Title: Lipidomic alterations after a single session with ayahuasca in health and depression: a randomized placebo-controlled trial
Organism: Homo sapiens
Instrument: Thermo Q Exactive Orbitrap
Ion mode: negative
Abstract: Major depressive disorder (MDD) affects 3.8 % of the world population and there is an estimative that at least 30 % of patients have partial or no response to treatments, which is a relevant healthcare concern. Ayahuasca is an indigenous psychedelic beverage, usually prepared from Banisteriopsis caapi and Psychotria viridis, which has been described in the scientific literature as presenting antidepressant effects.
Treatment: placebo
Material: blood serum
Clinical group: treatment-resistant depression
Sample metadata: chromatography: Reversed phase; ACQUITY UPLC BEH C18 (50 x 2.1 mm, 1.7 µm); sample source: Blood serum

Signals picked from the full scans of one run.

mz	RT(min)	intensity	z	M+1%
376.791	0.76	1.6e5	-	-
243.124	0.76	1.6e5	-	-
217.072	0.76	1.5e5	-	-
224.980	0.76	1.5e5	-	-
212.839	0.76	1.5e5	-	-
162.839	0.76	1.4e5	-	-
567.208	0.76	1.3e5	-	-
436.746	0.76	1.3e5	-	-
159.030	0.76	1.3e5	-	-
385.151	0.76	1.3e5	-	-
204.994	0.76	1.3e5	-	-
135.895	0.76	1.2e5	-	-
177.040	0.76	1.2e5	-	-
354.770	0.76	1.2e5	-	-
610.622	0.76	1.1e5	-	-
144.870	0.76	1.1e5	-	-
434.749	0.76	1.1e5	-	-
219.051	0.76	1.0e5	-	-
285.207	0.76	1.0e5	-	-
253.144	0.76	9.6e4	-	-
170.911	0.76	9.0e4	-	-
141.092	0.76	8.8e4	-	-
259.155	0.76	8.1e4	-	-
275.114	0.76	7.5e4	-	-
136.863	0.77	4.5e5	-	-
182.032	0.77	4.1e5	-	-
270.798	0.77	4.1e5	-	-
176.901	0.77	4.1e5	-	-
266.804	0.77	4.0e5	-	-
149.045	0.77	3.9e5	-	-
192.959	0.77	3.9e5	-	-
425.053	0.77	3.9e5	1	25
167.837	0.77	3.8e5	-	-
292.818	0.77	3.6e5	-	-
173.045	0.77	3.5e5	-	-
160.061	0.77	3.3e5	-	-
245.049	0.77	2.9e5	-	-
201.077	0.77	2.9e5	-	-
171.832	0.77	2.6e5	-	-
117.019	0.77	2.5e5	-	-
259.082	0.77	2.3e5	-	-
207.012	0.77	2.2e5	-	-
215.092	0.77	2.1e5	-	-
445.208	0.77	2.1e5	-	-
231.087	0.77	2.1e5	-	-
410.732	0.77	2.0e5	-	-
350.776	0.77	2.0e5	-	-
263.104	0.77	1.9e5	-	-
203.056	0.77	1.9e5	-	-
229.108	0.77	1.9e5	-	-
220.941	0.77	1.8e5	-	-
227.093	0.77	1.8e5	-	-
199.061	0.77	1.8e5	-	-
183.016	0.77	1.8e5	-	-
257.103	0.77	1.8e5	-	-
199.007	0.77	1.7e5	-	-
259.119	0.77	1.7e5	-	-
328.757	0.77	1.7e5	-	-
217.108	0.77	1.7e5	-	-
191.056	0.77	1.6e5	-	-
273.135	0.77	1.6e5	-	-
203.092	0.77	1.6e5	-	-
215.129	0.77	1.6e5	-	-
273.098	0.77	1.6e5	-	-
182.046	0.77	1.5e5	-	-
287.114	0.77	1.4e5	-	-
141.003	0.77	1.4e5	-	-
792.531	0.77	1.4e5	-	-
575.271	0.77	1.4e5	-	-
227.129	0.77	1.4e5	-	-
219.087	0.77	1.4e5	-	-
238.853	0.77	1.3e5	-	-
175.061	0.77	1.3e5	-	-
272.795	0.77	1.3e5	-	-
229.144	0.77	1.3e5	-	-
243.160	0.77	1.3e5	-	-
301.129	0.77	1.2e5	-	-
296.812	0.77	1.2e5	-	-
289.129	0.77	1.2e5	-	-
257.139	0.77	1.2e5	-	-
408.735	0.77	1.2e5	-	-
215.016	0.77	1.2e5	-	-
357.007	0.77	1.2e5	-	-
301.166	0.77	1.1e5	-	-
222.938	0.77	1.1e5	-	-
412.729	0.77	1.0e5	-	-
201.041	0.77	9.0e4	-	-
313.129	0.77	8.9e4	-	-
323.021	0.77	8.4e4	-	-
341.160	0.77	7.8e4	-	-
173.829	0.77	7.7e4	-	-
195.103	0.77	7.3e4	-	-
261.134	0.77	7.3e4	-	-
315.145	0.79	3.7e5	-	-
256.919	0.79	3.7e5	-	-
181.051	0.79	2.1e5	-	-
351.121	0.79	2.1e5	-	-
326.760	0.79	1.6e5	-	-
335.050	0.79	1.6e5	-	-
127.076	0.79	1.6e5	-	-
178.898	0.79	1.5e5	-	-
397.205	0.79	1.4e5	-	-
468.690	0.79	1.4e5	-	-
526.649	0.79	1.3e5	-	-
384.718	0.79	1.3e5	-	-
386.715	0.79	1.2e5	-	-
586.605	0.79	1.2e5	-	-
213.077	0.79	1.1e5	-	-
584.607	0.79	1.1e5	-	-
213.113	0.79	1.0e5	-	-
528.646	0.79	9.6e4	-	-
466.693	0.79	9.2e4	-	-
443.243	0.79	9.0e4	-	-
345.155	0.79	7.8e4	-	-
375.166	0.79	7.5e4	-	-
334.897	0.80	4.5e5	-	-
178.963	0.80	4.2e5	-	-
290.906	0.80	3.7e5	-	-
267.124	0.80	3.6e5	-	-
171.066	0.80	3.5e5	-	-
366.900	0.80	2.3e5	-	-
230.916	0.80	1.6e5	-	-
198.975	0.80	1.4e5	-	-
186.114	0.80	1.2e5	-	-
257.176	0.80	1.1e5	-	-
145.087	0.80	9.2e4	-	-
241.087	0.81	4.6e5	-	-
348.875	0.81	4.6e5	1	19
270.899	0.81	3.4e5	-	-
141.011	0.81	3.3e5	-	-
373.898	0.81	2.9e5	-	-
469.886	0.81	2.4e5	-	-
448.846	0.81	2.3e5	-	-
368.898	0.81	2.2e5	-	-
508.813	0.81	2.2e5	-	-
406.936	0.81	2.0e5	-	-
430.835	0.81	1.8e5	-	-
282.948	0.81	1.8e5	-	-
131.071	0.81	1.6e5	-	-
372.886	0.81	1.2e5	-	-
519.240	0.81	1.2e5	-	-
290.883	0.81	1.2e5	-	-
362.982	0.81	1.1e5	-	-
350.850	0.81	9.6e4	-	-
185.082	0.82	3.4e5	-	-
330.956	0.82	2.1e5	-	-
140.913	0.82	1.7e5	-	-
366.146	0.82	1.2e5	-	-
142.910	0.82	1.0e5	-	-
103.040	0.84	2.3e5	-	-
213.013	0.84	1.7e5	-	-
149.061	0.84	1.4e5	-	-
283.029	0.84	7.8e4	-	-
117.056	0.85	1.9e5	-	-
146.972	0.85	8.9e4	-	-
141.011	0.86	4.2e5	-	-
148.970	0.86	1.8e5	-	-
250.031	0.86	1.3e5	-	-
178.095	0.86	1.2e5	-	-
279.918	0.86	1.2e5	-	-
231.023	0.86	7.3e4	-	-
209.969	0.87	3.1e5	-	-
261.015	0.87	2.4e5	-	-
309.171	0.87	1.1e5	-	-
393.143	0.87	9.3e4	-	-
277.156	0.87	7.5e4	-	-
345.015	0.87	7.5e4	-	-
242.176	0.89	3.7e5	-	-
236.105	0.89	3.1e5	-	-
144.028	0.89	1.7e5	-	-
213.026	0.89	1.7e5	-	-
449.150	0.89	1.6e5	-	-
165.092	0.89	1.5e5	-	-
469.029	0.89	1.2e5	-	-
447.134	0.89	1.1e5	-	-
148.980	0.89	9.8e4	-	-
500.916	0.89	9.8e4	-	-
329.233	0.89	9.2e4	-	-
188.018	0.89	8.3e4	-	-
163.076	0.89	7.8e4	-	-
269.131	0.90	3.8e5	-	-
375.179	0.90	3.2e5	1	21
221.155	0.90	2.2e5	-	-
201.038	0.90	1.7e5	-	-
378.153	0.90	1.3e5	-	-
311.223	0.90	1.2e5	-	-
263.012	0.90	1.1e5	-	-
147.963	0.90	1.0e5	-	-
449.098	0.90	8.2e4	-	-
220.146	0.90	8.2e4	-	-
151.026	0.91	3.5e5	-	-
140.972	0.91	2.2e5	-	-
195.139	0.91	1.3e5	-	-
340.967	0.91	1.1e5	-	-
315.181	0.91	8.5e4	-	-
418.326	0.91	8.3e4	-	-
239.129	0.92	4.1e5	-	-
132.030	0.92	1.7e5	-	-
473.239	0.92	1.0e5	-	-
175.072	0.92	8.2e4	-	-
